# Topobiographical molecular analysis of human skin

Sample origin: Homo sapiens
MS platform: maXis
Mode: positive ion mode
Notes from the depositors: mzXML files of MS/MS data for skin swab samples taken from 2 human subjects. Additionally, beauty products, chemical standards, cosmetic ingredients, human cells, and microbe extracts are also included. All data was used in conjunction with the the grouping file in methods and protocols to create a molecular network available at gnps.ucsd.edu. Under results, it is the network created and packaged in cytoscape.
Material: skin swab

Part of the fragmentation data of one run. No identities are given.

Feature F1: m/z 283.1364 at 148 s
95.083  407, 98.970  407, 105.070  389, 108.992  389, 111.080  426, 124.081  444, 139.107  407, 141.070  407, 147.114  370, 159.135  667, 161.027  518, 163.144  407, 171.058  370, 182.097  389, 189.123  444, 194.085  389, 196.067  370, 200.119  407, 203.109  407, 238.994  389, 242.077  463, 243.071  481, 246.168  389, 251.082  370, 258.136  444, 265.139  500, 266.138  555, 281.135  1000

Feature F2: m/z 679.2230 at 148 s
106.071  43, 163.080  47, 181.051  37, 195.100  37, 244.024  47, 250.033  45, 277.071  47, 281.130  37, 316.132  37, 321.101  60, 323.152  37, 335.183  39, 337.048  47, 337.102  525, 338.106  179, 339.113  58, 342.067  35, 344.210  37, 365.133  1000, 366.134  233, 367.136  52, 369.188  47, 455.684  45, 468.570  37, 474.155  48, 489.161  47, 557.159  43, 621.922  39

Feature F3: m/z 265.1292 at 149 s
91.052  275, 105.068  330, 111.044  440, 115.051  431, 117.063  385, 123.075  339, 129.067  706, 137.035  303, 143.084  330, 147.079  358, 155.103  303, 157.061  339, 175.071  615, 181.066  303, 187.067  330, 187.110  321, 193.083  1000, 194.084  330, 201.125  330, 202.127  395, 203.109  312, 217.117  358, 219.143  376, 227.071  367, 229.120  468, 236.077  468, 242.081  385, 251.082  422

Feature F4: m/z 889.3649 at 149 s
111.040  53, 121.097  50, 139.074  53, 147.073  48, 162.060  48, 167.110  57, 193.084  79, 194.085  121, 199.115  59, 211.111  103, 212.115  53, 247.128  88, 263.037  64, 265.141  1000, 266.141  213, 283.152  132, 284.148  48, 287.088  53, 427.200  55, 441.176  50, 441.214  50, 445.206  235, 446.203  147, 464.310  64, 467.189  118, 579.174  53, 670.189  53, 690.658  55

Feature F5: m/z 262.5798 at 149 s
84.056  192, 98.971  168, 114.060  192, 131.083  440, 133.061  176, 144.058  200, 145.098  168, 147.076  344, 149.052  304, 152.104  184, 158.997  184, 172.085  280, 175.042  192, 175.078  184, 177.009  224, 179.065  184, 187.108  360, 193.081  304, 204.070  184, 217.114  248, 219.934  176, 227.069  184, 242.078  304, 243.059  192, 251.085  1000, 257.076  272, 260.088  504, 260.183  496

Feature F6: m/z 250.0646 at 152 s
97.029  796, 98.972  1000, 99.043  470, 107.048  878, 115.036  1000, 119.018  592, 140.987  408, 141.088  470, 145.009  490, 159.110  388, 161.017  449, 164.028  612, 173.056  429, 177.070  449, 184.053  980, 185.058  388, 188.110  470, 193.055  490, 193.106  531, 194.068  449, 197.010  408, 198.007  408, 202.110  449, 206.158  592, 219.017  714, 221.042  490, 223.068  429, 248.138  408

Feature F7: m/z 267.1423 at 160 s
105.033  38, 111.082  36, 115.052  65, 128.058  123, 129.065  73, 131.078  27, 133.095  34, 141.069  91, 142.074  36, 145.103  27, 159.077  37, 161.092  35, 173.055  36, 175.070  34, 179.001  41, 187.073  42, 189.091  70, 205.082  65, 207.094  70, 209.111  55, 219.098  64, 220.099  58, 231.102  43, 231.127  34, 249.110  1000, 249.146  54, 250.113  264, 265.139  238

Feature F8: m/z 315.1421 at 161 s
105.031  249, 106.034  101, 109.100  61, 115.057  56, 131.047  61, 141.094  61, 149.058  1000, 149.104  63, 150.059  101, 155.053  75, 159.080  56, 168.106  61, 170.113  61, 177.092  139, 182.085  82, 195.077  75, 199.070  89, 201.136  56, 211.071  289, 225.087  120, 227.085  56, 237.089  92, 277.124  120, 279.135  343, 280.139  89, 297.149  82, 298.140  56, 313.157  162

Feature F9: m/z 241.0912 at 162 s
93.068  275, 105.031  1000, 113.062  319, 119.087  333, 135.082  304, 142.094  275, 147.032  391, 149.091  275, 153.116  290, 155.113  348, 156.048  348, 163.077  333, 163.110  551, 165.086  478, 166.127  304, 167.038  290, 174.066  435, 177.125  348, 178.132  304, 179.107  319, 183.083  362, 187.045  275, 187.127  319, 203.072  319, 225.106  304, 233.071  290, 239.085  623, 239.132  319

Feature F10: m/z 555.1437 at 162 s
155.071  81, 161.064  81, 165.053  81, 181.049  148, 182.049  96, 219.033  85, 223.091  81, 225.044  70, 227.121  85, 233.038  89, 241.101  163, 242.106  126, 252.128  70, 271.048  70, 299.141  74, 337.103  1000, 338.103  404, 339.184  78, 345.007  104, 355.286  78, 362.128  81, 442.175  78, 444.176  74, 453.145  81, 492.989  81, 533.514  78, 552.532  93, 553.201  74

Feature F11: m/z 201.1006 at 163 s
99.043  54, 107.003  49, 107.089  62, 111.041  165, 117.934  54, 129.054  52, 137.088  57, 137.970  70, 149.016  67, 159.032  49, 160.074  70, 160.991  67, 164.101  49, 177.043  62, 183.096  52, 185.007  103, 199.091  39, 199.128  1000

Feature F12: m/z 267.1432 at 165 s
99.044  173, 102.090  181, 120.029  181, 120.096  157, 137.026  236, 140.072  157, 141.089  165, 143.084  173, 145.067  165, 147.112  165, 161.100  165, 167.110  205, 169.080  181, 175.067  165, 178.998  150, 193.050  173, 209.080  221, 215.061  157, 220.082  150, 223.151  173, 223.198  150, 229.109  213, 237.144  157, 249.111  173, 250.108  165, 263.082  213, 265.103  764, 265.139  1000
